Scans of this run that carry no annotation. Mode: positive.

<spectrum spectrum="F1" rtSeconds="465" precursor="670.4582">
<moz>175.1251 176.1353 207.1378 215.1421 226.9205 257.2286 266.1514 337.1030 359.8354 384.3233 545.2977 546.3638 637.4421 667.4242 667.9671 668.4623 668.6569 670.4584</moz>
<int>0.069 0.060 0.055 0.066 0.062 0.062 0.062 0.126 0.055 0.055 0.055 0.064 0.076 0.144 0.055 0.076 0.080 1.000</int>
</spectrum>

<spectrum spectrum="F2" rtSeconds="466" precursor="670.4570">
<moz>81.0301 117.0902 186.1258 191.0838 226.9448 247.0329 318.0069 395.2099 473.4092 534.8325 563.3726 641.4631 667.1545 667.6541 667.9806 668.4921 668.5942 670.4567</moz>
<int>0.021 0.042 0.044 0.021 0.020 0.017 0.023 0.017 0.024 0.024 0.025 0.021 0.017 0.018 0.027 0.018 0.021 1.000</int>
</spectrum>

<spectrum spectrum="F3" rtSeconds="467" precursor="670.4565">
<moz>117.0929 186.1268 216.9176 233.1704 253.0076 273.1948 283.2692 313.1732 323.0914 342.2228 348.8336 401.2322 563.4113 611.3564 667.9935 668.4711 668.5152 670.4585</moz>
<int>0.026 0.020 0.019 0.019 0.017 0.017 0.026 0.018 0.017 0.020 0.025 0.023 0.020 0.017 0.057 0.049 0.019 1.000</int>
</spectrum>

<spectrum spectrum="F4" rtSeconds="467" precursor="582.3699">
<moz>81.0350 87.0450 90.9739 117.0887 209.0816 231.1564 242.2817 255.2416 258.1589 273.1706 470.3406 472.2777 494.7552 555.9160 578.4044 579.4076 580.3776 582.3690</moz>
<int>0.047 0.203 0.045 0.057 0.047 0.045 0.051 0.067 0.110 0.053 0.094 0.063 0.055 0.059 0.047 0.057 0.130 1.000</int>
</spectrum>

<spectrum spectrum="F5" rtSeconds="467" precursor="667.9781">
<moz>90.9767 117.0872 171.0861 175.1313 184.8862 215.1390 226.9520 228.1413 244.1636 291.2284 302.2126 325.2077 365.1561 394.9069 429.2767 592.6738 647.8634 665.4548</moz>
<int>0.274 1.000 0.242 0.403 0.355 0.274 0.282 0.347 0.290 0.282 0.274 0.314 0.282 0.266 0.290 0.403 0.306 0.331</int>
</spectrum>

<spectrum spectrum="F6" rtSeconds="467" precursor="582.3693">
<moz>87.0426 89.0587 198.1192 203.1248 227.1197 231.0748 254.1500 361.2325 377.2250 378.8936 525.8221 539.3765 559.3638 559.6694 559.8602 560.8737 580.3970 582.3691</moz>
<int>0.085 0.036 0.036 0.059 0.026 0.028 0.033 0.028 0.027 0.034 0.035 0.034 0.043 0.027 0.030 0.036 0.076 1.000</int>
</spectrum>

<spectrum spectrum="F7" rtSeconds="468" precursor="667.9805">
<moz>90.9760 117.0908 175.1378 185.1187 186.1236 191.0629 215.1434 226.9547 233.1750 244.1716 258.0728 270.9884 331.2151 371.2446 418.2839 664.4326 665.4443 667.9778</moz>
<int>0.434 0.442 0.612 0.256 0.442 0.264 0.295 0.326 0.651 0.388 0.248 0.434 0.264 0.264 0.496 0.310 0.264 1.000</int>
</spectrum>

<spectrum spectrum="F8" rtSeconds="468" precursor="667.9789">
<moz>100.0831 117.0908 118.0964 175.1328 215.1447 233.1702 244.1694 255.1546 337.0947 353.1690 416.0678 472.3436 473.8337 529.2591 558.9879 667.9744</moz>
<int>0.260 0.596 0.205 0.192 0.452 0.253 0.349 0.199 0.329 0.199 0.240 0.178 0.253 0.192 0.171 1.000</int>
</spectrum>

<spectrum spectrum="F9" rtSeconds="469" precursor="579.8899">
<moz>87.0434 128.9550 129.9884 145.0843 227.1748 236.1351 287.6859 418.8078 426.7670 440.8472 523.7946 545.8657 546.8672 559.3629 559.8694 562.3778 576.3792 577.3836</moz>
<int>1.000 0.297 0.173 0.178 0.168 0.205 0.162 0.232 0.189 0.189 0.184 0.211 0.162 0.368 0.222 0.178 0.178 0.211</int>
</spectrum>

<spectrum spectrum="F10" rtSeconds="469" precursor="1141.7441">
<moz>87.0447 158.9642 198.0865 306.8713 338.1107 401.7332 439.2779 445.1616 524.8237 798.8291 1009.3644 1070.7103 1095.7212 1096.7295 1097.7452 1117.9359 1138.8029 1141.7512</moz>
<int>0.044 0.052 0.057 0.043 0.041 0.040 0.044 0.041 0.047 0.051 0.044 0.041 0.043 0.068 0.070 0.057 0.060 1.000</int>
</spectrum>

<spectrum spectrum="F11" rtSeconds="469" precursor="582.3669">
<moz>87.0431 88.0462 145.0863 200.1238 203.1246 229.0034 258.1608 279.0779 511.8134 515.2947 526.4108 553.2985 560.3721 560.4568 579.8773 580.3966 580.6798 582.3661</moz>
<int>0.107 0.029 0.077 0.111 0.034 0.021 0.041 0.024 0.020 0.021 0.020 0.019 0.020 0.023 0.025 0.081 0.024 1.000</int>
</spectrum>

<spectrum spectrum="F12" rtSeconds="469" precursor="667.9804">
<moz>108.0820 115.0781 117.0875 175.1326 183.0487 186.1228 187.1320 299.7310 302.7171 317.1381 337.1044 370.2145 446.8627 561.5275 633.6891 647.4227 665.4294 667.9743</moz>
<int>0.185 0.197 0.520 0.173 0.179 0.272 0.312 0.185 0.197 0.202 0.225 0.185 0.225 0.191 0.197 0.179 0.295 1.000</int>
</spectrum>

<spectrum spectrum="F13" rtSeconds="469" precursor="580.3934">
<moz>87.0449 101.0649 242.2667 315.0485 319.2112 365.0741 379.1145 533.3267 556.9590 559.3665 559.8223 559.8751 560.8558 573.4902 577.3478 577.4034 578.4788 578.5837</moz>
<int>0.741 0.420 0.383 0.407 0.321 0.333 0.432 0.321 0.346 1.000 0.346 0.629 0.370 0.420 0.321 0.370 0.444 0.358</int>
</spectrum>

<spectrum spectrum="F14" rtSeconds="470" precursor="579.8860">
<moz>87.0429 133.0814 158.9617 173.1582 184.8938 200.1248 207.0753 221.1303 263.2387 264.9305 430.2686 446.8111 515.3426 559.3654 559.4742 559.8759 576.5215 577.4142</moz>
<int>1.000 0.211 0.346 0.256 0.286 0.481 0.271 0.211 0.226 0.338 0.241 0.376 0.226 0.624 0.218 0.263 0.271 0.579</int>
</spectrum>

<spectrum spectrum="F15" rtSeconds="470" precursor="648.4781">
<moz>80.9472 101.0992 108.0842 117.0917 174.9395 175.1274 176.1379 184.8808 186.9119 233.1732 262.1982 284.1974 320.7281 337.1040 338.1035 340.2416 411.3582 574.1625</moz>
<int>0.043 0.044 0.046 0.167 0.041 0.040 0.037 0.037 0.041 0.057 0.040 0.037 0.046 1.000 0.043 0.071 0.046 0.040</int>
</spectrum>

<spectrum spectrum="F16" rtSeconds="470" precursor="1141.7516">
<moz>87.0455 218.0485 244.1046 261.2518 345.1935 500.7559 506.6776 598.8615 608.9110 667.2117 777.6053 1049.9574 1070.7756 1095.7246 1097.2692 1137.8086 1139.6241 1141.7433</moz>
<int>0.060 0.048 0.050 0.054 0.068 0.052 0.050 0.056 0.075 0.054 0.066 0.054 0.062 0.050 0.062 0.068 0.064 1.000</int>
</spectrum>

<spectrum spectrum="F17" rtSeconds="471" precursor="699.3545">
<moz>158.9686 197.1167 226.9550 251.2357 287.1963 293.1958 307.2866 309.2739 337.1033 338.1117 339.2931 400.3184 430.9072 540.2006 540.4786 631.1071 670.4630 697.4676</moz>
<int>0.103 0.087 0.203 0.077 0.100 0.097 0.093 0.080 1.000 0.113 0.100 0.080 0.110 0.087 0.143 0.107 0.197 0.120</int>
</spectrum>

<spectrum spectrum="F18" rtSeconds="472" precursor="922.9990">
<moz>245.9346 247.9312 250.9131 319.9368 321.9281 339.9370 433.9417 453.9504 545.9628 563.9650 565.9628 655.9766 657.9622 677.9761 678.9831 789.9099 789.9895 790.9975</moz>
<int>0.130 0.218 0.246 0.107 0.366 0.135 0.231 0.198 0.168 0.146 0.388 0.098 0.110 0.631 0.180 0.092 1.000 0.205</int>
</spectrum>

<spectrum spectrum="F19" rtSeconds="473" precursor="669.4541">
<moz>99.0799 117.0897 158.9667 186.1199 215.1452 226.9525 244.1676 273.1898 337.1054 362.9291 416.8105 424.2521 554.9549 621.3641 628.8129 659.4667 667.4346 669.4512</moz>
<int>0.133 0.136 0.124 0.195 0.172 0.107 0.155 0.164 0.104 0.184 0.110 0.107 0.102 0.119 0.133 0.127 0.110 1.000</int>
</spectrum>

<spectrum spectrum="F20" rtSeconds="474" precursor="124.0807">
<moz>83.0608 116.9726</moz>
<int>1.000 0.567</int>
</spectrum>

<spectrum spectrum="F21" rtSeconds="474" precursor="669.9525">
<moz>115.0744 117.0936 157.1012 174.1142 213.9576 216.9242 226.9480 311.3070 331.7254 601.3607 659.9577 663.6260 666.3723 666.6447 667.4698 667.5245 667.9904 669.9499</moz>
<int>0.230 0.070 0.086 0.083 0.072 0.102 0.078 0.107 0.094 0.088 0.086 0.075 0.080 0.072 0.072 0.086 0.150 1.000</int>
</spectrum>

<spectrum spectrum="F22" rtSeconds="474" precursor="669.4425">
<moz>100.0851 140.0695 177.1505 185.1190 186.0701 218.9232 232.1288 252.8775 283.2614 301.1932 310.2028 337.1039 360.3167 665.4489 666.4946 666.9627 667.3770 669.4503</moz>
<int>0.051 0.070 0.077 0.048 0.061 0.049 0.043 0.045 0.065 0.045 0.049 0.120 0.056 0.043 0.073 0.067 0.094 1.000</int>
</spectrum>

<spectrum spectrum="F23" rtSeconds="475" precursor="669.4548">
<moz>90.9740 99.0833 117.0910 158.9615 159.1389 184.8912 186.1232 225.0741 226.9520 362.9275 486.9567 580.4233 625.4282 666.6140 666.9927 667.4608 667.5286 669.4522</moz>
<int>0.061 0.076 0.204 0.122 0.069 0.082 0.130 0.067 0.093 0.150 0.067 0.063 0.069 0.082 0.076 0.163 0.065 1.000</int>
</spectrum>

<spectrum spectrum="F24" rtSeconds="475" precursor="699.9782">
<moz>138.1274 158.9653 173.0465 184.8865 213.1090 215.0125 226.9550 337.1029 346.8540 359.1875 398.2195 430.9106 430.9639 456.8211 584.7412 670.9474 692.9769 699.9789</moz>
<int>0.084 0.115 0.109 0.084 0.081 0.102 0.183 0.661 0.084 0.090 0.096 0.121 0.152 0.090 0.087 0.143 0.084 1.000</int>
</spectrum>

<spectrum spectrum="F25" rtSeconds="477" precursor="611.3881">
<moz>87.0449 88.0386 183.0649 200.9458 203.1250 253.8938 283.2588 288.8743 338.1087 475.2936 588.3896 588.8790 589.3916 607.6889 608.8893 609.3369 609.4110 611.3891</moz>
<int>0.078 0.038 0.029 0.031 0.030 0.032 0.029 0.032 0.037 0.051 0.044 0.044 0.048 0.031 0.031 0.069 0.108 1.000</int>
</spectrum>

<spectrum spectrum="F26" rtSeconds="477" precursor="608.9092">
<moz>87.0426 155.0696 200.1252 203.1267 219.0665 258.1636 336.9254 337.1032 355.2942 444.3641 480.2862 516.6307 587.3273 589.3829 591.3746 597.1999 606.3829 608.9138</moz>
<int>0.544 0.412 0.485 0.574 0.485 0.471 0.912 0.427 0.588 0.471 0.515 0.471 0.441 0.647 0.485 0.515 0.529 1.000</int>
</spectrum>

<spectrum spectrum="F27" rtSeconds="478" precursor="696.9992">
<moz>117.0929 131.0157 132.9897 151.0745 162.0505 200.9524 233.1814 311.2296 337.1073 338.1201 402.7891 488.3257 672.2954 686.0021 694.4191 694.6207 694.7925 697.0049</moz>
<int>0.636 0.271 0.252 0.252 0.327 0.271 0.308 0.308 0.542 0.262 0.262 0.299 0.271 0.290 0.327 0.318 0.308 1.000</int>
</spectrum>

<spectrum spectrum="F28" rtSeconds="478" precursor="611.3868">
<moz>87.0436 157.1028 200.1238 200.9516 203.1333 229.1404 258.1628 287.1874 336.9241 337.1059 361.2291 399.2346 425.3460 579.8353 588.3837 608.9135 609.4136 611.3892</moz>
<int>0.061 0.015 0.040 0.041 0.018 0.060 0.021 0.015 0.019 0.017 0.019 0.015 0.021 0.026 0.018 0.068 0.087 1.000</int>
</spectrum>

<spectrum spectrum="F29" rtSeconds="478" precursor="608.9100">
<moz>87.0436 128.9494 168.0742 174.0803 175.1314 200.9541 203.1239 226.9480 230.1451 371.2482 404.9254 472.8206 472.9639 583.8513 588.3950 605.4122 606.7337 608.9102</moz>
<int>0.912 0.224 0.286 0.218 0.238 0.299 0.211 0.245 0.252 0.265 0.204 0.238 0.292 0.259 0.347 0.211 0.320 1.000</int>
</spectrum>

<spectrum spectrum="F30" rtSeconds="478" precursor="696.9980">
<moz>99.0782 117.0907 226.9502 239.1354 294.9348 311.2928 312.8539 337.1035 338.1040 392.2064 429.2798 449.3868 579.8016 628.4605 680.5570 685.4649 687.1533 695.1757</moz>
<int>0.479 1.000 0.617 0.415 0.351 0.415 0.362 0.884 0.351 0.351 0.415 0.468 0.394 0.340 0.340 0.458 0.340 0.479</int>
</spectrum>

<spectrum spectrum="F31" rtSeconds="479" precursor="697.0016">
<moz>90.9772 117.0916 140.0824 175.1364 176.1332 186.1252 215.1462 226.9473 244.1816 271.1479 273.1851 337.1089 496.2502 563.3717 577.4549 677.4583 695.4642 697.0006</moz>
<int>0.427 0.598 0.390 0.768 0.585 1.000 0.708 0.829 0.634 0.671 0.439 0.549 0.524 0.427 0.415 0.402 0.537 0.708</int>
</spectrum>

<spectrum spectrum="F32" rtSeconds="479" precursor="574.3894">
<moz>80.9479 142.9467 157.1243 200.1186 206.1436 264.9264 304.9749 313.0981 337.0826 340.0808 365.1359 400.7507 522.8766 525.7950 526.8555 527.3602 555.2549 574.3903</moz>
<int>0.060 0.067 0.062 0.060 0.060 0.055 0.065 0.052 0.075 0.055 0.060 0.057 0.067 0.087 0.055 0.072 0.060 1.000</int>
</spectrum>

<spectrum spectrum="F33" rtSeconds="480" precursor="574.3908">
<moz>90.9711 116.0660 206.1376 216.9339 235.1629 244.8423 254.8993 264.1919 322.2369 337.1023 341.3164 349.2404 355.3778 362.9568 459.8483 499.3595 571.2221 574.3832</moz>
<int>0.082 0.072 0.067 0.092 0.079 0.099 0.106 0.067 0.072 0.111 0.067 0.069 0.067 0.079 0.067 0.079 0.104 1.000</int>
</spectrum>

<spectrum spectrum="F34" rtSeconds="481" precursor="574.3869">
<moz>158.9638 186.9083 215.1310 257.1653 261.1111 337.1107 338.1224 351.1897 408.8848 476.4348 479.2098 485.2902 506.8652 539.3687 571.3024 571.3870 571.4598 574.3871</moz>
<int>0.061 0.078 0.065 0.096 0.076 0.082 0.067 0.086 0.055 0.075 0.055 0.065 0.071 0.065 0.059 0.057 0.055 1.000</int>
</spectrum>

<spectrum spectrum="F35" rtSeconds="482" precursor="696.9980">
<moz>90.9783 117.0887 158.9631 175.1402 214.9435 215.1382 226.9500 311.2838 313.1974 337.0986 338.1060 354.9055 422.8618 505.3178 680.4609 693.4249 694.7194 697.0005</moz>
<int>0.139 0.478 0.227 0.251 0.166 0.258 0.254 0.173 0.166 0.210 0.173 0.139 0.149 0.146 0.132 0.163 0.176 1.000</int>
</spectrum>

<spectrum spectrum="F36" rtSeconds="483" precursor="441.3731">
<moz>81.0764 90.9769 101.0724 138.1409 158.9604 161.0949 173.1371 233.1918 234.1874 246.8793 285.2205 287.2451 309.2083 324.8927 337.1102 381.3005 438.5038 441.3743</moz>
<int>0.104 0.091 0.091 0.135 0.074 0.077 0.084 0.067 0.104 0.084 0.088 0.074 0.081 0.081 0.084 0.101 0.145 1.000</int>
</spectrum>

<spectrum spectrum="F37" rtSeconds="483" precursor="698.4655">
<moz>117.0907 215.1419 226.9521 244.1651 331.1971 337.1014 338.1153 430.9243 505.3430 549.6542 561.3724 688.3423 688.4843 689.9940 694.3272 695.4370 695.9940 696.4900</moz>
<int>0.256 0.641 0.635 0.493 0.410 1.000 0.276 0.372 0.487 0.256 0.243 0.276 0.288 0.282 0.256 0.365 0.436 0.269</int>
</spectrum>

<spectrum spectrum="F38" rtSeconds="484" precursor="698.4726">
<moz>158.9673 215.1423 226.8948 226.9539 233.1766 273.2040 337.1102 388.2691 389.7739 430.9126 503.3098 522.5334 679.4692 687.6030 689.4938 695.9826 696.4905 698.4738</moz>
<int>0.062 0.059 0.063 0.270 0.087 0.075 0.291 0.056 0.062 0.082 0.060 0.056 0.054 0.057 0.073 0.172 0.142 1.000</int>
</spectrum>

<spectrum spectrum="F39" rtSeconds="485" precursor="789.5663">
<moz>87.0455 134.9948 184.8905 265.2078 298.9738 310.9214 311.1813 397.2733 415.2859 433.2927 488.2913 756.9879 757.4962 768.5762 769.5925 786.5319 787.5732 789.5674</moz>
<int>0.070 0.068 0.087 0.085 0.066 0.132 0.072 0.142 0.074 0.070 0.087 0.066 0.074 0.068 0.072 0.096 0.083 1.000</int>
</spectrum>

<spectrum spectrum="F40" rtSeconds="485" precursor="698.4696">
<moz>90.9750 158.9640 161.8941 184.8887 185.1183 226.9500 243.1639 272.1735 302.7097 308.6823 337.0703 337.1033 430.6912 506.3372 648.4397 692.0677 695.8040 698.4733</moz>
<int>0.156 0.170 0.130 0.149 0.174 0.167 0.174 0.130 0.167 0.130 0.152 0.123 0.123 0.174 0.138 0.170 0.192 1.000</int>
</spectrum>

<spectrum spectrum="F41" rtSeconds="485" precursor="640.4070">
<moz>87.0441 101.0628 185.8871 197.0788 255.0760 258.1624 258.2799 297.8798 319.2129 378.8823 538.6115 562.9119 574.3627 598.4361 637.3514 637.9382 638.6302 640.4110</moz>
<int>0.067 0.039 0.040 0.039 0.031 0.035 0.030 0.030 0.037 0.041 0.032 0.037 0.033 0.048 0.032 0.157 0.032 1.000</int>
</spectrum>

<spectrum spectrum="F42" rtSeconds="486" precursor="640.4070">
<moz>87.0442 92.9678 99.0830 158.9624 184.8873 229.1496 283.2626 297.7474 331.2238 471.3375 561.3754 582.4589 617.4138 637.4909 637.9232 638.0817 638.4264 640.4089</moz>
<int>0.216 0.031 0.032 0.047 0.080 0.032 0.038 0.032 0.030 0.033 0.048 0.036 0.048 0.045 0.101 0.040 0.060 1.000</int>
</spectrum>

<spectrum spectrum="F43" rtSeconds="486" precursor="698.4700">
<moz>75.0471 99.0800 175.1339 217.1468 226.9476 337.1048 338.1196 385.2473 385.3474 447.2523 537.3463 586.3509 636.9544 640.5117 664.8867 695.4545 695.7888 698.4721</moz>
<int>0.069 0.043 0.042 0.059 0.072 0.061 0.058 0.053 0.046 0.046 0.046 0.043 0.045 0.058 0.043 0.109 0.053 1.000</int>
</spectrum>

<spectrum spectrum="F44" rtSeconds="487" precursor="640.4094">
<moz>87.0451 200.1192 203.1241 256.1083 258.1592 337.1027 375.7266 391.3033 397.9003 443.2392 569.3325 588.3795 603.4353 617.4047 637.3555 637.9359 638.4399 640.4106</moz>
<int>0.084 0.053 0.024 0.021 0.033 0.018 0.018 0.023 0.021 0.017 0.018 0.018 0.020 0.062 0.020 0.062 0.028 1.000</int>
</spectrum>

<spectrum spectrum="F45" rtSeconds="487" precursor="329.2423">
<moz>90.9707 132.9866 149.0574 204.9960 207.1238 211.0014 243.1366 243.8506 280.8860 310.3080 312.3201 327.2487 327.3915 329.2389</moz>
<int>0.077 0.111 0.138 0.108 0.091 0.111 0.104 0.064 0.054 0.074 0.088 0.057 0.189 1.000</int>
</spectrum>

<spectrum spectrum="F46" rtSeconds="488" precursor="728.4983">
<moz>175.1290 233.1741 337.2717 365.1449 371.2513 375.9484 485.3387 487.3264 587.5478 724.6123 725.6034 725.8278 725.9662 726.0220 726.1644 726.5226 726.6186 728.4985</moz>
<int>0.043 0.043 0.036 0.030 0.036 0.041 0.028 0.041 0.031 0.078 0.088 0.049 0.026 0.057 0.048 0.053 0.040 1.000</int>
</spectrum>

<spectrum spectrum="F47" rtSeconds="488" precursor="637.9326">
<moz>81.0341 87.0450 158.9652 200.1247 224.8847 226.9498 254.8977 313.1900 316.2094 330.2390 362.9309 399.2332 430.9154 533.3321 617.4127 617.9127 634.6014 637.9299</moz>
<int>0.250 0.581 0.262 0.319 0.250 0.825 0.219 0.269 0.250 0.219 0.256 0.231 0.387 0.288 0.406 0.506 0.256 1.000</int>
</spectrum>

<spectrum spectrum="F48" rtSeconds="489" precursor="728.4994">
<moz>117.0901 186.1231 216.9205 317.8532 317.8931 337.0946 337.2739 360.2444 392.2954 724.6027 725.5049 725.6053 725.8245 726.0275 726.1725 726.5203 726.6085 728.4983</moz>
<int>0.086 0.030 0.017 0.016 0.014 0.021 0.044 0.013 0.016 0.043 0.020 0.019 0.020 0.055 0.028 0.054 0.015 1.000</int>
</spectrum>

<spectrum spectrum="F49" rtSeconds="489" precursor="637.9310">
<moz>87.0448 145.0831 157.0894 200.1299 229.1411 258.1588 325.1979 362.9223 430.8380 430.9215 591.2639 603.4250 617.3704 617.9295 634.4062 635.3792 635.4390 637.9296</moz>
<int>1.000 0.200 0.165 0.310 0.250 0.270 0.210 0.285 0.250 0.260 0.185 0.235 0.170 0.180 0.210 0.165 0.215 0.705</int>
</spectrum>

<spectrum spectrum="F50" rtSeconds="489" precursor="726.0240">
<moz>117.0435 117.0900 184.8882 186.1181 226.9515 233.1780 278.9022 337.1093 337.2702 338.1007 447.8044 686.4400 717.5082 718.5106 723.5000 723.6037 724.2572 726.0220</moz>
<int>0.090 0.304 0.116 0.144 0.155 0.204 0.095 0.278 0.253 0.124 0.113 0.090 0.095 0.150 0.175 1.000 0.095 0.392</int>
</spectrum>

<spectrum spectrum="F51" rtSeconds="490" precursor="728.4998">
<moz>81.0317 117.0913 118.0939 175.1310 186.1243 233.1747 244.1621 245.1755 252.8772 320.8673 337.1033 357.2819 685.4324 725.6100 726.0273 726.4330 726.5177 728.4987</moz>
<int>0.009 0.027 0.010 0.023 0.026 0.015 0.009 0.020 0.010 0.011 0.013 0.009 0.011 0.014 0.073 0.011 0.055 1.000</int>
</spectrum>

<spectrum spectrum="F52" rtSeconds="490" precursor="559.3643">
<moz>177.1298 204.1268 220.9356 226.9443 235.1610 249.1646 265.1466 280.2310 315.0458 356.0536 420.8976 489.0900 490.2882 516.3623 536.8712 556.4568 556.8718 559.3652</moz>
<int>0.055 0.040 0.047 0.054 0.043 0.064 0.051 0.046 0.052 0.051 0.049 0.058 0.043 0.049 0.051 0.040 0.081 1.000</int>
</spectrum>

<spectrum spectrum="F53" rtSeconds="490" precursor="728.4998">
<moz>117.0908 175.1332 186.1218 215.1461 226.9525 244.1659 273.1864 331.2413 361.7659 701.5089 717.5067 719.0040 720.5974 725.5034 725.8323 726.0257 726.5217 728.4994</moz>
<int>0.031 0.011 0.022 0.022 0.012 0.009 0.015 0.014 0.010 0.009 0.009 0.010 0.011 0.013 0.011 0.052 0.069 1.000</int>
</spectrum>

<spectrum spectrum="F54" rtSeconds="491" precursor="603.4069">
<moz>87.0399 120.9625 158.9631 193.1408 203.1224 206.1374 284.8102 384.7022 423.7911 464.8676 554.3708 563.2824 600.4149 600.9606 601.1827 601.2780 601.3891 603.4110</moz>
<int>0.033 0.036 0.041 0.038 0.041 0.041 0.031 0.048 0.038 0.032 0.036 0.033 0.033 0.034 0.036 0.031 0.041 1.000</int>
</spectrum>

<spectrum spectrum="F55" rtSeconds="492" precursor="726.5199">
<moz>117.0935 175.1375 186.1225 215.1405 244.1660 273.1835 300.2601 337.2759 392.3009 565.8102 621.4089 679.4666 691.7597 718.0001 723.6015 724.4731 724.9615 726.5170</moz>
<int>0.414 0.540 0.310 0.259 0.270 0.448 0.236 0.408 0.270 0.236 0.270 0.253 0.236 0.339 0.437 0.581 0.253 1.000</int>
</spectrum>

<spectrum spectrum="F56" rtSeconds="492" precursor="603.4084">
<moz>90.9739 99.0790 118.0952 158.9618 164.9458 177.1122 215.1666 252.8747 295.8324 330.0786 337.1145 338.1214 365.1465 468.1625 493.4077 601.4143 601.4544 603.4106</moz>
<int>0.031 0.096 0.045 0.033 0.040 0.075 0.034 0.033 0.033 0.035 0.044 0.041 0.040 0.038 0.040 0.034 0.064 1.000</int>
</spectrum>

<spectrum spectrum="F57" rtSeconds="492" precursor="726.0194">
<moz>117.0918 157.1081 175.1310 184.8863 186.1240 273.1798 291.2130 302.2031 389.2586 392.2923 447.2863 587.5388 669.0980 679.4620 722.4917 723.6013 724.4711 726.0202</moz>
<int>0.319 0.152 0.508 0.123 0.183 0.191 0.262 0.173 0.152 0.134 0.165 0.144 0.126 0.131 0.170 0.167 0.149 1.000</int>
</spectrum>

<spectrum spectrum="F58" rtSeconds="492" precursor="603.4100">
<moz>81.0327 130.0728 135.0000 216.9224 259.0905 267.8771 293.1986 299.9883 312.2944 352.8968 490.8432 532.3861 556.3140 579.3547 591.8690 600.3459 600.9378 603.4066</moz>
<int>0.125 0.047 0.048 0.044 0.043 0.039 0.043 0.043 0.037 0.044 0.044 0.047 0.043 0.061 0.076 0.046 0.077 1.000</int>
</spectrum>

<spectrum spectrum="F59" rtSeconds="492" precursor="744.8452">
<moz>184.0637 200.9540 201.1304 226.9543 244.1641 268.8785 307.3112 325.2180 336.9368 383.2539 447.2971 609.2202 737.4990 741.4355 741.5381 741.7373 742.4941 744.8414</moz>
<int>0.101 0.119 0.128 0.180 0.110 0.107 0.113 0.107 0.213 0.104 0.131 0.107 0.104 0.104 0.116 0.107 0.116 1.000</int>
</spectrum>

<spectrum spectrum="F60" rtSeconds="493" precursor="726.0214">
<moz>81.0315 87.0429 101.0967 117.0889 184.8890 186.1247 244.1698 291.2088 331.2276 389.2512 505.3318 619.4083 717.5071 718.0110 722.5893 723.4083 723.5977 726.0209</moz>
<int>0.229 0.198 0.279 0.235 0.279 0.173 0.396 0.183 0.195 0.229 0.260 0.207 0.192 0.232 0.563 0.232 0.303 1.000</int>
</spectrum>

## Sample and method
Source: Homo sapiens
Mass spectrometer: maXis
Material: feces
Project: Danone fermentation study
Repository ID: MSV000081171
